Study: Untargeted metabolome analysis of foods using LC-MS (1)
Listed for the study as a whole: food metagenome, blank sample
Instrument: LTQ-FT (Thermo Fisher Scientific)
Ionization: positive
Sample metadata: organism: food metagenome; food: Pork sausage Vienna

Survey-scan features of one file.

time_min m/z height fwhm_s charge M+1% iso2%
10.96 864.993 4.1e4 9 - - -
10.96 521.467 4.0e4 25 - - -
10.96 1118.973 3.8e4 12 - - -
10.96 869.164 3.4e4 10 - - -
10.96 919.270 3.3e4 11 - - -
10.96 932.980 3.3e4 7 - - -
10.96 1110.789 3.2e4 14 - - -
10.96 564.127 3.0e4 25 - - -
10.96 862.996 3.0e4 6 - - -
10.96 643.058 2.8e4 9 - - -
10.96 676.594 2.7e4 15 - - -
10.96 516.724 2.4e4 25 - - -
10.99 531.107 9.0e4 10 - - -
10.99 598.932 8.2e4 10 - - -
10.99 508.963 8.1e4 9 - - -
10.99 1337.422 7.3e4 9 1 60 -
10.99 870.882 7.1e4 10 - - -
10.99 576.951 6.4e4 7 - - -
10.99 582.863 6.1e4 15 - - -
10.99 757.215 5.7e4 10 - - -
10.99 938.869 5.7e4 9 - - -
10.99 906.826 5.6e4 21 - - -
10.99 771.277 5.4e4 7 - - -
10.99 695.024 4.6e4 9 - - -
10.99 226.950 4.4e4 26 - - -
10.99 797.004 4.4e4 6 - - -
10.99 305.001 4.4e4 9 - - -
10.99 1110.966 4.2e4 15 - - -
10.99 965.196 3.7e4 6 - - -
10.99 763.010 3.7e4 13 - - -
10.99 830.951 3.7e4 7 - - -
10.99 378.900 3.1e4 23 - - -
10.99 786.821 2.9e4 20 - - -
10.99 502.204 2.8e4 20 - - -
11.01 530.945 5.0e4 10 - - -
11.01 621.147 4.2e4 11 - - -
11.01 563.537 3.8e4 63 - - -
11.01 481.240 3.6e4 16 - - -
11.01 559.884 3.5e4 42 - - -
11.01 842.106 2.9e4 23 - - -
11.01 394.606 2.9e4 19 - - -
11.01 516.477 2.5e4 12 - - -
11.04 820.944 7.2e4 6 - - -
11.04 957.120 4.8e4 81 - - -
11.04 552.433 3.5e4 13 - - -
11.04 460.353 2.9e4 18 - - -
11.04 539.588 2.8e4 13 - - -
11.06 662.987 8.0e4 8 - - -
11.06 548.993 7.1e4 7 - - -
11.06 450.786 3.8e4 72 - - -
11.06 482.885 3.8e4 13 - - -
11.06 368.892 3.6e4 15 - - -
11.06 516.230 3.2e4 65 - - -
11.06 450.221 3.0e4 31 - - -
11.06 355.039 2.4e4 22 - - -
11.09 572.854 8.5e4 7 - - -
11.09 346.910 8.5e4 7 - - -
11.09 463.109 8.3e4 5 - - -
11.09 459.024 8.0e4 10 - - -
11.09 395.122 7.9e4 8 - - -
11.09 504.867 7.7e4 10 - - -
11.09 600.965 7.6e4 8 - - -
11.09 391.036 7.2e4 7 - - -
11.09 826.908 7.1e4 16 - - -
11.09 714.796 7.0e4 5 - - -
11.09 601.169 5.6e4 18 - - -
11.09 737.102 5.1e4 10 - - -
11.09 714.956 4.8e4 8 - - -
11.09 758.922 4.8e4 11 - - -
11.09 424.942 4.5e4 15 - - -
11.12 788.912 9.2e4 13 - - -
11.12 810.894 7.9e4 7 - - -
11.12 603.127 6.5e4 7 - - -
11.12 420.863 6.1e4 7 - - -
11.12 668.952 5.6e4 7 - - -
11.12 851.223 4.8e4 19 - - -
11.12 946.868 4.7e4 11 - - -
11.12 968.849 4.6e4 10 - - -
11.12 640.800 4.2e4 8 - - -
11.12 804.926 4.0e4 11 - - -
11.12 720.761 3.9e4 8 - - -
11.12 714.754 3.8e4 8 - - -
11.12 749.420 2.9e4 13 - - -
11.15 862.866 8.6e4 8 - - -
11.15 914.837 8.3e4 10 - - -
11.15 472.835 7.6e4 10 - - -
11.15 534.856 6.9e4 8 - - -
11.15 892.692 6.7e4 10 - - -
11.15 466.869 6.7e4 10 - - -
11.15 265.069 6.6e4 8 - - -
11.15 630.792 6.5e4 10 - - -
11.15 488.851 6.3e4 13 - - -
11.15 840.720 5.8e4 10 - - -
11.15 783.230 5.4e4 8 - - -
11.15 781.270 4.7e4 8 - - -
11.15 352.876 4.5e4 8 - - -
11.15 952.834 3.9e4 8 - - -
11.15 772.733 3.7e4 8 - - -
11.15 862.702 3.6e4 8 - - -
11.15 488.809 3.2e4 8 - - -
11.15 826.864 1.9e4 11 - - -
11.17 586.990 9.1e4 11 - - -
11.17 382.866 8.7e4 6 - - -
11.17 728.931 8.2e4 8 - - -
11.17 750.751 8.2e4 10 - - -
11.17 824.705 7.2e4 8 - - -
11.17 369.054 6.8e4 16 - - -
11.17 854.695 6.8e4 6 - - -
11.17 786.707 6.5e4 8 - - -
11.17 848.891 6.2e4 6 - - -
11.17 764.724 5.7e4 6 - - -
11.17 1034.794 5.6e4 8 - - -
11.17 1012.814 5.4e4 6 - - -
11.17 706.950 5.3e4 8 - - -
11.17 652.936 5.2e4 10 - - -
11.17 944.664 5.1e4 6 - - -
11.17 210.936 5.0e4 14 - - -
11.17 728.727 5.0e4 6 - - -
11.17 565.008 4.8e4 8 - - -
11.17 556.797 4.7e4 8 - - -
11.17 750.711 4.7e4 13 - - -
11.17 936.818 4.2e4 8 - - -
11.17 742.743 4.1e4 6 - - -
11.17 982.662 3.6e4 10 - - -
11.17 262.905 3.4e4 10 - - -
11.17 646.928 3.3e4 13 - - -
11.17 586.786 3.2e4 6 - - -
11.17 856.694 3.1e4 8 - - -
11.17 1004.643 2.9e4 8 - - -
11.17 840.680 2.9e4 8 - - -
11.17 251.962 2.7e4 8 - - -
11.17 278.921 2.7e4 15 - - -
11.17 404.847 2.6e4 6 - - -
11.17 930.812 2.6e4 6 - - -
11.17 914.675 2.6e4 6 - - -
11.17 466.827 2.6e4 8 - - -
11.17 856.858 2.5e4 10 - - -
11.17 966.645 2.3e4 11 - - -
11.17 646.765 1.9e4 13 - - -
11.17 736.897 1.9e4 6 - - -
11.20 892.854 8.6e4 8 - - -
11.20 467.031 8.4e4 8 - - -
11.20 876.676 7.5e4 6 - - -
11.20 644.766 7.4e4 8 - - -
11.20 870.871 7.4e4 8 - - -
11.20 802.722 7.0e4 8 - - -
11.20 698.943 6.8e4 8 - - -
11.20 676.756 6.6e4 10 - - -
11.20 698.737 6.5e4 8 - - -
11.20 990.831 6.1e4 6 - - -
11.20 638.800 5.0e4 8 - - -
11.20 1133.276 4.4e4 11 - - -
11.20 414.856 4.0e4 8 - - -
11.20 346.868 3.9e4 8 - - -
11.20 210.935 3.7e4 16 - - -
11.20 766.726 3.6e4 9 - - -
11.20 294.897 3.2e4 8 - - -
11.20 520.085 3.1e4 19 - - -
11.20 660.740 2.7e4 6 - - -
11.20 436.838 2.5e4 10 - - -
11.23 608.768 5.2e4 10 - - -
11.23 1091.181 4.8e4 6 - - -
11.23 460.361 2.4e4 17 - - -
11.25 993.205 8.4e4 11 - - -
11.25 831.151 7.6e4 8 - - -
11.25 1061.193 6.6e4 11 - - -
11.25 287.051 4.5e4 10 - - -
11.28 967.127 5.7e4 6 - - -
11.28 391.036 5.6e4 11 - - -
11.28 899.141 5.3e4 6 - - -
11.28 1055.227 4.0e4 16 - - -
11.28 1081.306 3.9e4 22 - - -
11.28 612.296 3.1e4 11 - - -
11.30 961.162 7.0e4 6 - - -
11.30 690.525 6.3e4 36 - - -
11.30 957.097 5.2e4 6 - - -
11.30 424.940 4.8e4 27 - - -
11.30 1019.120 4.5e4 6 - - -
11.30 552.426 4.2e4 19 - - -
11.30 616.845 3.5e4 28 - - -
11.30 676.595 2.7e4 19 - - -
11.30 515.859 2.4e4 16 - - -
11.33 655.141 8.0e4 8 - - -
11.33 951.133 7.9e4 8 - - -
11.33 533.182 7.8e4 9 - - -
11.33 601.170 6.4e4 8 - - -
11.33 937.300 6.1e4 11 - - -
11.33 915.319 5.8e4 9 - - -
11.33 909.223 4.8e4 11 - - -
11.33 977.211 4.7e4 8 - - -
11.33 329.036 3.9e4 6 - - -
11.33 1045.199 3.8e4 6 - - -
11.33 352.897 3.2e4 9 - - -
11.33 893.334 3.0e4 11 - - -
11.33 269.800 2.3e4 11 - - -
11.36 1009.090 4.1e4 9 - - -
11.36 559.013 3.8e4 86 - - -
11.36 449.378 3.5e4 15 - - -
11.38 941.104 7.5e4 9 - - -
11.38 875.112 6.6e4 11 - - -
11.38 931.074 6.2e4 9 - - -
11.38 999.062 6.0e4 8 - - -
11.38 1001.058 5.1e4 6 - - -
11.38 586.729 4.3e4 6 - - -
11.38 933.070 4.1e4 8 - - -
11.38 1059.019 3.7e4 11 - - -
11.38 274.881 2.8e4 8 - - -
11.38 847.037 2.3e4 9 - - -
11.41 889.091 3.2e4 11 - - -
11.41 334.837 3.0e4 6 - - -
11.41 276.878 3.0e4 8 - - -
11.41 400.827 2.8e4 8 - - -
11.41 542.747 2.4e4 9 - - -
11.41 568.669 2.4e4 8 - - -
11.44 721.092 5.4e4 14 - - -
11.44 566.671 4.3e4 6 - - -
11.44 216.923 4.3e4 12 - - -
11.44 865.082 4.0e4 9 - - -
11.44 508.712 3.8e4 8 - - -
11.44 392.795 3.5e4 8 - - -
11.44 332.840 3.3e4 6 - - -
11.44 216.922 2.6e4 8 - - -
11.46 923.044 6.0e4 6 - - -
11.46 769.020 5.7e4 9 - - -
11.46 703.028 5.1e4 12 - - -
11.46 584.642 5.1e4 6 - - -
11.46 828.976 5.0e4 8 - - -
11.46 863.087 4.6e4 12 - - -
11.46 582.646 3.9e4 8 - - -
11.46 837.011 3.9e4 11 - - -
11.46 524.687 3.5e4 9 - - -
11.46 594.671 3.5e4 8 - - -
11.46 450.754 2.4e4 6 - - -
11.49 711.063 8.9e4 12 - - -
11.49 713.060 6.9e4 12 - - -
11.49 779.051 4.2e4 11 - - -
11.49 844.953 4.2e4 9 - - -
11.49 771.018 4.0e4 7 - - -
11.49 826.976 3.9e4 9 - - -
11.49 818.948 3.9e4 7 - - -
11.49 753.343 2.6e4 20 - - -
11.49 852.984 2.5e4 9 - - -
11.51 394.590 4.3e4 50 - - -
11.51 902.908 4.0e4 9 - - -
11.51 795.023 3.8e4 7 - - -
11.51 846.950 3.4e4 7 - - -
11.51 263.111 3.1e4 6 - - -
11.51 854.981 3.1e4 7 - - -
11.51 839.008 2.9e4 6 - - -
11.51 952.833 2.6e4 9 - - -
11.51 884.941 2.2e4 9 - - -
11.54 701.035 8.0e4 10 - - -
11.54 786.991 7.1e4 7 - - -
11.54 280.091 7.0e4 7 - - -
11.54 669.079 6.4e4 10 - - -
11.54 719.006 5.9e4 7 - - -
11.54 663.133 5.5e4 12 - - -
11.54 760.990 5.4e4 10 - - -
11.54 842.956 4.3e4 9 - - -
11.54 912.941 4.0e4 9 - - -
11.54 758.993 3.4e4 10 - - -
11.54 729.035 3.4e4 10 - - -
11.54 480.811 3.3e4 29 - - -
11.54 518.212 2.7e4 12 - - -
11.56 661.046 9.0e4 9 - - -
11.56 776.963 7.3e4 10 - - -
11.56 727.038 7.2e4 7 - - -
11.56 717.008 6.9e4 10 - - -
11.56 834.922 6.6e4 6 - - -
11.56 774.966 5.9e4 10 - - -
11.56 763.144 5.4e4 12 - - -
11.56 821.102 4.6e4 10 - - -
11.56 517.219 3.7e4 55 - - -
11.56 778.963 3.3e4 9 - - -
11.56 675.325 3.0e4 10 - - -
11.58 369.250 8.2e4 6 - - -
11.58 613.802 7.8e4 17 - - -
11.58 690.530 7.6e4 7 - - -
11.58 424.944 6.3e4 17 - - -
11.58 751.769 6.1e4 60 - - -
11.58 750.984 5.4e4 84 - - -
11.58 960.955 4.8e4 62 - - -
11.58 519.960 4.4e4 70 - - -
11.58 517.467 4.4e4 70 - - -
11.58 241.128 3.7e4 13 - - -
11.58 520.838 3.6e4 14 - - -
11.60 695.210 8.8e4 6 - - -
11.60 705.184 8.3e4 9 - - -
11.60 690.515 7.8e4 23 - - -
11.60 1348.911 7.7e4 30 - - -
11.60 439.038 7.4e4 7 - - -
11.60 519.585 7.1e4 56 - - -
11.60 613.794 6.9e4 45 - - -
11.60 450.503 6.9e4 73 - - -
11.60 966.116 6.9e4 84 - - -
11.60 789.156 6.1e4 27 - - -
11.60 481.023 5.8e4 12 - - -
11.60 1380.982 5.5e4 22 - - -
11.60 1105.262 5.5e4 9 - - -
11.60 425.061 5.4e4 7 - - -
11.60 963.529 5.4e4 63 - - -
11.60 552.416 5.3e4 24 - - -
11.60 840.139 5.0e4 84 - - -
11.60 559.883 4.5e4 27 - - -
11.60 920.679 4.4e4 9 - - -
11.60 460.351 4.1e4 26 - - -
11.60 565.605 3.9e4 77 - - -
11.60 516.229 3.9e4 21 - - -
11.63 847.063 9.0e4 82 - - -
11.63 528.076 8.7e4 6 - - -
11.63 406.132 8.4e4 11 - - -
11.63 690.129 7.9e4 7 - - -
11.63 520.461 6.9e4 84 1 45 -
11.63 481.776 6.8e4 74 - - -
11.63 613.689 6.4e4 70 - - -
11.63 561.631 5.5e4 72 - - -
11.63 837.206 5.4e4 38 - - -
11.63 745.537 5.4e4 39 - - -
11.63 518.088 5.2e4 74 - - -
11.63 518.960 5.1e4 84 - - -
11.63 365.098 5.1e4 12 - - -
11.63 518.710 5.1e4 112 - - -
11.63 483.720 4.9e4 13 - - -
11.63 783.150 4.7e4 9 - - -
11.63 480.703 4.7e4 81 - - -
11.63 394.585 4.6e4 30 - - -
11.63 516.724 3.6e4 23 - - -
11.63 539.624 3.5e4 12 - - -
11.63 502.200 3.5e4 31 - - -
11.63 676.595 3.4e4 10 - - -
11.63 422.794 3.4e4 43 - - -
11.63 163.833 3.1e4 14 - - -
11.63 814.219 3.1e4 9 - - -
11.63 481.239 3.0e4 12 - - -
11.63 482.854 3.0e4 60 - - -
11.66 1032.248 8.9e4 6 - - -
11.66 1010.264 8.0e4 11 - - -
11.66 668.147 7.8e4 8 - - -
11.66 1156.344 7.4e4 13 - - -
11.66 870.195 7.0e4 6 - - -
11.66 273.074 6.4e4 8 - - -
11.66 506.093 6.3e4 8 - - -
11.66 516.971 5.8e4 67 - - -
11.66 296.066 5.5e4 10 - - -
11.66 936.341 5.4e4 8 - - -
11.66 898.239 5.1e4 6 - - -
11.66 615.135 4.5e4 13 - - -
11.66 448.537 4.5e4 75 - - -
11.66 562.510 4.1e4 87 - - -
11.66 559.448 3.7e4 44 - - -
11.66 521.090 3.7e4 77 - - -
11.66 609.529 3.6e4 44 - - -
11.66 614.037 3.3e4 18 - - -
11.66 749.419 3.2e4 10 - - -
11.66 777.185 2.3e4 11 - - -
11.68 1107.298 6.5e4 9 - - -
11.68 630.191 6.3e4 19 - - -
11.68 624.235 6.2e4 8 - - -
11.68 705.186 6.0e4 4 - - -
11.68 892.233 4.5e4 8 - - -
11.68 424.932 4.4e4 13 - - -
11.68 480.169 3.8e4 58 - - -
11.68 939.296 3.4e4 9 - - -
11.68 1123.271 3.3e4 28 - - -
11.68 1110.861 3.1e4 14 - - -
11.68 564.127 3.1e4 25 - - -
11.68 539.596 2.9e4 18 - - -
11.71 462.182 8.7e4 14 - - -
11.71 273.075 6.5e4 8 - - -
11.71 489.193 5.9e4 9 - - -
11.71 360.150 5.8e4 13 - - -
11.71 490.153 5.4e4 10 1 35 -
11.71 1082.324 4.8e4 10 - - -
11.71 1110.833 3.6e4 10 - - -
11.71 774.282 3.4e4 11 - - -
11.71 673.638 2.8e4 15 - - -
11.71 1274.427 2.7e4 16 - - -
11.71 527.070 2.5e4 20 - - -
11.73 848.212 8.4e4 9 1 35 -
11.73 957.253 7.7e4 8 1 49 -
11.73 613.783 5.6e4 17 - - -
11.73 527.146 3.9e4 8 - - -
11.73 1273.930 3.9e4 8 - - -
11.73 381.074 3.3e4 11 - - -
11.73 885.208 2.9e4 11 - - -
11.76 468.138 9.2e4 16 - - -
11.76 1174.355 8.4e4 19 1 51 -
11.76 723.170 4.9e4 9 - - -
11.76 708.180 4.1e4 10 - - -
11.76 994.241 3.3e4 11 - - -
11.76 616.847 2.7e4 15 3 109 -
11.76 667.207 1.8e4 14 - - -
11.76 1319.453 1.7e4 11 - - -
11.79 148.060 6.1e4 9 - - -
11.79 810.255 4.0e4 11 - - -
11.79 1236.915 3.9e4 14 - - -
11.79 1336.465 3.5e4 13 1 88 -
11.79 1317.945 3.3e4 9 - - -
11.79 1282.934 3.1e4 15 - - -
11.82 827.180 6.0e4 18 - - -
